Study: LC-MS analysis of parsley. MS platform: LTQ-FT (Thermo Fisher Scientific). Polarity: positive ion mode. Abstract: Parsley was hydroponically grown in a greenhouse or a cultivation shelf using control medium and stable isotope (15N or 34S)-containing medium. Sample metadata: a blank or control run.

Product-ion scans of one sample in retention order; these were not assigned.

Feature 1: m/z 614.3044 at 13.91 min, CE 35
strong (>30%): 355.1700 567.3242 572.9597 577.9022 587.6582 590.4218 591.8735 595.5266 596.9958 599.4475 601.0607
medium (5-30%): 374.1640 435.1797 469.9050 534.1598 542.5487 568.0682 570.7518

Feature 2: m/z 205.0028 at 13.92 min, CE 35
strong (>30%): 148.9773 158.9531 163.9675 172.9653 187.0544
medium (5-30%): 132.9596 135.1047 160.8717 163.0942 174.8917 177.0985 181.8099
weak (<5%): 86.9941 105.0149 127.0705 178.9633 180.8806 190.0448

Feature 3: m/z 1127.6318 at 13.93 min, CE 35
strong (>30%): 1081.6833 1084.6528

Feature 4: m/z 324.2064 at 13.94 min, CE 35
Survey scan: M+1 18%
strong (>30%): 268.1786
weak (<5%): 212.0532 279.1208

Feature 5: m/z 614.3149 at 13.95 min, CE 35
strong (>30%): 248.9138 264.7783 295.2799 488.2964 544.9012 568.7529 570.2695 582.3240 586.6547 591.1216 595.6848 596.7050
medium (5-30%): 235.0895 533.8680 576.0140 579.0609 588.7055 591.8875

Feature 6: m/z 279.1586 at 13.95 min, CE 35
strong (>30%): 204.9091
medium (5-30%): 148.9869 167.0377 261.2671
weak (<5%): 201.0370 233.1225 234.9264 236.2093 237.9932 243.1852 246.7448 248.8287 250.9569

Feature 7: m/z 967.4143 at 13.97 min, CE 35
strong (>30%): 820.6808 889.5250 908.4821 927.3636 931.1392 944.5881 948.7224 949.6477
medium (5-30%): 896.3901 924.1446

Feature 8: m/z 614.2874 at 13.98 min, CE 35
strong (>30%): 523.0545 550.4394 568.0154 571.6591 572.9374 578.2017 590.7302 596.3091 612.6620
medium (5-30%): 351.0900 484.3452 524.8138 541.7531 563.2184 577.5844 582.3848 583.1507 597.0620

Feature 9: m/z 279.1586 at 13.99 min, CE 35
strong (>30%): 204.9666
medium (5-30%): 148.9526 167.0160 204.2007 237.8465 261.0143
weak (<5%): 137.0045 201.0409 232.9938 237.1623 247.0119 252.1128

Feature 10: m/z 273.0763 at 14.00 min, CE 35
strong (>30%): 240.9694 254.9841
medium (5-30%): 149.1703 203.2205 215.1273 217.0673 227.0441 229.0035 229.9091 231.0914 232.0743 239.7947 244.1420 245.1976 255.9797
weak (<5%): 163.0681 189.1767 249.9709

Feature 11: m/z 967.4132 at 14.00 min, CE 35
strong (>30%): 888.9872 909.8350 922.3325 938.5689 940.7407 942.0576 948.4482
medium (5-30%): 878.2961 920.9729

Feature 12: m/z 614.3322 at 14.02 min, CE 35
strong (>30%): 211.1553 220.8119 383.4055 432.1581 487.7504 540.0516 568.2556 571.3118 578.2209 591.4277 596.2327 600.7201
medium (5-30%): 335.7457 455.9724 479.1602 501.0383 534.9782 577.5665

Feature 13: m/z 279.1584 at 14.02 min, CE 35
strong (>30%): 204.8920
medium (5-30%): 149.0399 261.1335
weak (<5%): 167.0146 233.0235 238.0142 243.2757 251.1047 264.2737

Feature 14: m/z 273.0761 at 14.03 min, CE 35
strong (>30%): 254.8447
medium (5-30%): 149.0394 191.1932 227.1293 231.9432 258.1675
weak (<5%): 122.9092 164.0381 185.0208 201.0718 203.7779 212.9941 214.2022 216.9116 237.1227 244.2744 245.2023 257.1118

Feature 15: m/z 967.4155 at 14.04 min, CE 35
strong (>30%): 321.2060 588.3558 921.7448 948.6899
medium (5-30%): 924.5084

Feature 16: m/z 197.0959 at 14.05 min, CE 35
strong (>30%): 104.9477 118.9638
medium (5-30%): 179.0845
weak (<5%): 155.9430 164.9655 169.1276

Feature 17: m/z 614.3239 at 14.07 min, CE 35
strong (>30%): 316.6772 350.8002 509.5453 567.8511 578.7068 585.7725 595.9836 597.7305
medium (5-30%): 305.3204 342.3284 358.2675 405.0726 479.9179 533.3065 547.9480 572.7466 577.7529 586.6299

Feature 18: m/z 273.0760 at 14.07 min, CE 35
strong (>30%): 241.0389 255.1604
medium (5-30%): 161.1123 185.0359 189.0580 217.0741 223.0727 227.0276 231.1064 232.0588 243.0620 245.2762 249.8604 258.3226
weak (<5%): 190.1759 199.0838 211.2276 213.1273

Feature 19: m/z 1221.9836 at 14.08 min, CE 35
strong (>30%): 990.2244 1090.1753
medium (5-30%): 666.2563 766.2271 878.2620 890.2906 957.9624 978.1010 1070.2186 1091.2368
weak (<5%): 678.4382 683.1262 778.0585 866.2708 867.0974 879.2378 979.4043 991.2533

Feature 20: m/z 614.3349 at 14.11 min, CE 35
strong (>30%): 371.3436 506.6920 524.1528 551.0612 554.7864 568.2337 583.9984 596.4103 598.7515 599.8024 607.8493
medium (5-30%): 307.3818 351.0182 570.6634 572.5684 582.3702 595.6348 597.5365

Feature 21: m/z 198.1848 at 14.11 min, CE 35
strong (>30%): 69.0215 80.9794 83.0392 93.0480 94.9953 97.0729 100.0327 104.9739 105.9205 107.0646 111.0430 120.1221 121.0113 128.1444 180.1557
medium (5-30%): 78.9882 114.0872 119.0524

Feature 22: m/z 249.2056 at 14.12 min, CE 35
strong (>30%): 173.0051
medium (5-30%): 115.0006 117.1031 175.1060 188.9890 203.0025 207.9312 221.0127 231.1718
weak (<5%): 101.0500 178.9162 191.2431 193.1469 205.2083 208.9113 217.1794 218.9933 225.8801

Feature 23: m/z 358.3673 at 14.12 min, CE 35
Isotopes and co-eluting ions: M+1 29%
strong (>30%): 106.1045 296.3596 317.0036 339.7501
medium (5-30%): 217.2747 232.9525 266.1559 270.9467 315.3828 316.3307 317.8953 325.7470 335.0680 343.0045 350.0821
weak (<5%): 251.0945 330.2814 343.9243

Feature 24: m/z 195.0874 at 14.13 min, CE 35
strong (>30%): 137.9822 162.9578 177.0021
medium (5-30%): 133.0815 151.1226
weak (<5%): 88.9158 109.9925 117.0841 124.1303 135.0245 148.9795 153.9914 165.0801 167.1195 178.9484 181.0597

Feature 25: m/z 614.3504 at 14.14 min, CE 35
strong (>30%): 567.9821 578.3500 596.3696
medium (5-30%): 187.0951 207.9394 316.0318 410.8866 485.1514 538.2206 559.9121 571.2319 572.7372 575.6701 583.0287 584.9690 597.3110 599.4150 605.4152

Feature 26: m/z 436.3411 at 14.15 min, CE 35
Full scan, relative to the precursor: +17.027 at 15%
strong (>30%): 391.1213
medium (5-30%): 148.9742 390.4266 418.0375
weak (<5%): 167.0110 259.8558 264.8033 278.9299 391.9152 394.9011 399.6889 403.7572 408.8719 413.9860 417.1338 420.2907 422.0046 427.3990

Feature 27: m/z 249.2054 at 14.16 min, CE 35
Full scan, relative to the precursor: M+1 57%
strong (>30%): 114.9335 173.0185 231.1281
medium (5-30%): 100.9595 117.0533 175.1138 203.0745 207.1064 208.0233 221.1610
weak (<5%): 111.0837 144.1266 161.0824 189.2240 193.2104 206.0804 227.8714 235.1850

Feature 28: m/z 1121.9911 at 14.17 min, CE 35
strong (>30%): 890.1735 990.1820
medium (5-30%): 778.1810 790.1561 878.0743 991.3409
weak (<5%): 554.2911 567.2018 666.1729 686.8975 738.0626 745.6699 767.1705 779.1172 858.2161 870.2834 878.9084 969.9994

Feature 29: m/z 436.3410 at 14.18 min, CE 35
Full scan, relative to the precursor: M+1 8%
strong (>30%): 391.1381
medium (5-30%): 418.0315
weak (<5%): 149.0099 167.0771 221.0576 229.0689 249.3090 279.2670 315.1785 346.1888 370.8539 394.8531 404.0415 419.2033 420.2649 426.8898

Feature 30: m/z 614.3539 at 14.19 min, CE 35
strong (>30%): 572.0311 576.9945 594.0839 596.2486
medium (5-30%): 241.0549 349.1909 357.2734 418.3247 445.3698 459.5322 539.4856 567.8290 568.5331 573.3240 577.9307 581.5568 588.9087 597.4169
